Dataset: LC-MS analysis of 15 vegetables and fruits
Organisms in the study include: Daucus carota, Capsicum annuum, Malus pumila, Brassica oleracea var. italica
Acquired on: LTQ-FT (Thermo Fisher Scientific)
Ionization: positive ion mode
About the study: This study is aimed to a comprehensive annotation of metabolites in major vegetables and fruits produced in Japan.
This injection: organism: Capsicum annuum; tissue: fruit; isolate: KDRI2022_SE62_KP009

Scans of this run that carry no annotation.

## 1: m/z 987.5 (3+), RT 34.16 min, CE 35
m/z	height
610.3	8
916.3	84
917.1	4
940.0	20
1175.8	100
1230.9	3
1240.3	17
1275.9	17
1373.9	9

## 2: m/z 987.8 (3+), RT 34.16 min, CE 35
m/z	height
610.3	8
916.5	100
940.1	23
1175.8	96
1176.6	16
1231.3	5
1240.3	18
1241.2	6
1275.9	20
1276.7	4
1309.4	3
1373.6	4
1374.4	8

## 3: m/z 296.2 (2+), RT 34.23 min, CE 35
m/z	height
173.1	11
201.0	50
287.2	52
391.2	100
478.3	6
488.3	3

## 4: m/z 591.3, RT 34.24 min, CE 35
m/z	height
217.2	4
245.0	5
373.3	10
391.2	62
445.2	5
478.4	4
488.4	4
555.4	8
573.3	100

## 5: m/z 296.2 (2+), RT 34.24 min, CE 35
m/z	height
173.1	13
201.0	57
202.0	3
287.3	57
391.2	100
392.3	20
478.3	6

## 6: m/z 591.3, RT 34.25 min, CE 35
m/z	height
245.0	6
373.2	6
374.2	6
391.2	40
392.3	43
445.5	3
446.2	4
555.3	3
556.3	8
573.4	42
574.4	100

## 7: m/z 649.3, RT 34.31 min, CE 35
m/z	height
188.0	38
205.0	100
271.9	6
289.3	6
448.2	8
458.2	8
474.0	6
476.1	15
500.3	10
516.5	6
517.3	6
563.6	14
575.0	14
576.1	6
581.3	17
613.0	11
618.5	6
620.8	7
630.3	25
631.3	77
632.3	13
640.2	9

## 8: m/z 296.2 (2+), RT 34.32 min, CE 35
m/z	height
161.0	3
173.1	12
201.0	51
279.2	3
287.1	50
391.2	100
478.4	5
488.3	4

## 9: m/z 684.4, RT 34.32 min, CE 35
m/z	height
225.1	4
242.1	9
329.2	60
338.1	7
339.3	6
356.2	28
425.3	3
443.3	35
493.1	13
510.3	4
522.3	5
550.3	21
567.3	10
649.3	18
666.4	100
667.3	16

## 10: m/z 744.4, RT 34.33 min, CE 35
m/z	height
344.2	100
401.2	5
443.3	4
498.3	4
579.3	6
597.3	13
726.3	5

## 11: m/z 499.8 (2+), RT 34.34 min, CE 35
m/z	height
214.1	8
282.3	8
310.2	6
319.1	10
338.1	8
360.9	7
379.0	100
380.1	9
382.1	13
391.1	23
407.3	8
434.7	8
442.4	10
470.8	8
477.3	19
481.3	26
482.2	18
491.0	21
504.2	11
572.5	7
785.5	88
786.5	9

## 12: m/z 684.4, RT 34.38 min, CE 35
m/z	height
225.1	5
242.0	8
329.2	59
338.1	8
339.1	4
356.2	27
443.2	37
493.2	13
510.3	4
522.2	4
549.7	5
550.3	17
567.3	10
649.3	14
650.3	4
666.3	100
667.3	15

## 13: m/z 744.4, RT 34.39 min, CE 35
m/z	height
344.1	100
401.2	4
443.3	3
579.2	7
597.4	14
726.3	4

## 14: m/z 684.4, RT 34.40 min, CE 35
m/z	height
225.0	4
242.0	12
329.2	80
330.2	14
338.2	9
339.2	7
356.1	38
357.3	5
443.2	40
444.3	12
493.2	15
494.3	5
510.3	4
522.2	4
550.2	27
551.2	11
567.3	9
649.3	18
650.3	11
666.4	100
667.4	68
668.4	9

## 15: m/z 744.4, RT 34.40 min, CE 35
m/z	height
344.2	100
345.2	11
401.0	6
579.3	6
597.2	12

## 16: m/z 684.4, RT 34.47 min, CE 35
m/z	height
225.1	4
242.2	11
329.2	60
338.1	8
339.1	5
356.2	30
443.2	36
493.1	16
510.3	4
522.3	3
550.2	21
567.3	10
621.1	3
649.3	17
650.3	3
666.3	100
667.4	14

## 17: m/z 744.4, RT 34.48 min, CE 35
m/z	height
344.1	100
401.1	7
443.2	3
579.2	7
597.4	14

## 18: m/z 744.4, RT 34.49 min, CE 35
m/z	height
344.2	100
345.3	10
401.1	5
579.2	5
597.3	12
598.2	3

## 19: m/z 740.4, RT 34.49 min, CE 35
m/z	height
240.1	7
443.2	21
448.2	29
476.2	100
514.3	7
547.2	27
575.2	89
593.4	11
722.2	15

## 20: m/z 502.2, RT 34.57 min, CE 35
m/z	height
229.1	100
298.2	6
316.2	8
353.1	5
438.2	17
466.2	45
484.2	69

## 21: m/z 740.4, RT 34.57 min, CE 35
m/z	height
240.1	6
377.2	3
443.3	21
448.2	29
476.2	100
514.2	6
547.2	32
575.2	89
593.3	13
722.2	12

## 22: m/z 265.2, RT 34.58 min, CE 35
m/z	height
88.9	4
114.0	10
114.9	7
151.9	8
175.0	5
177.0	62
203.1	5
205.5	3
206.1	16
217.0	4
229.1	5
246.9	45
248.1	100

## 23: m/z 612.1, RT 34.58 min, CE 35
m/z	height
368.2	21
431.2	37
438.4	20
443.0	21
450.3	26
452.1	20
463.9	36
480.3	41
492.3	22
507.4	44
531.9	61
543.2	22
546.2	20
548.2	20
558.3	32
576.3	20
581.4	21
583.6	23
585.4	22
593.6	49
594.3	100
603.7	33

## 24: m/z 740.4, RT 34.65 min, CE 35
m/z	height
240.2	5
377.1	3
443.3	18
448.2	28
476.2	100
514.3	6
547.2	28
575.2	88
593.4	14
722.3	14

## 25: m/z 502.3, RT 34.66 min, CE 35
m/z	height
229.2	100
298.2	4
316.2	11
340.1	3
353.1	5
438.2	19
466.2	57
484.1	83

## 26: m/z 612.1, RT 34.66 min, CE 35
m/z	height
395.7	20
402.1	21
447.3	23
449.2	18
450.3	17
452.3	49
458.3	20
482.3	16
488.6	23
493.0	25
494.6	24
506.5	30
531.5	55
542.4	17
567.2	28
570.3	18
593.5	59
594.4	100
595.5	21
600.7	18
602.5	33
603.5	27

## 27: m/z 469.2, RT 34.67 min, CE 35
m/z	height
177.0	48
205.1	7
247.1	12
248.2	18
257.2	8
265.1	63
290.1	59
291.2	12
307.2	90
331.1	31
332.2	29
349.2	25
373.2	38
374.2	70
379.3	7
385.2	6
397.3	28
415.3	9
433.3	100
434.3	43
451.3	18
452.2	52

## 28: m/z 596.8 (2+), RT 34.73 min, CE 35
m/z	height
343.3	4
379.1	6
398.8	3
414.3	4
482.8	100
761.2	4
796.5	18
832.3	7
964.5	15

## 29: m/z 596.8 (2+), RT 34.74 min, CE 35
m/z	height
343.2	4
379.1	4
399.0	4
414.3	3
482.9	100
761.2	4
796.4	12
797.5	5
832.3	4
964.5	7
965.6	4

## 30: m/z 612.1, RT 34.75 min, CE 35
m/z	height
286.2	69
330.3	27
343.2	68
344.2	23
366.2	26
449.3	22
450.2	24
463.6	32
464.2	43
465.3	26
482.1	52
483.4	33
494.8	41
495.6	25
498.5	23
532.2	35
563.4	24
567.1	37
568.4	30
593.3	85
594.3	100
602.4	58
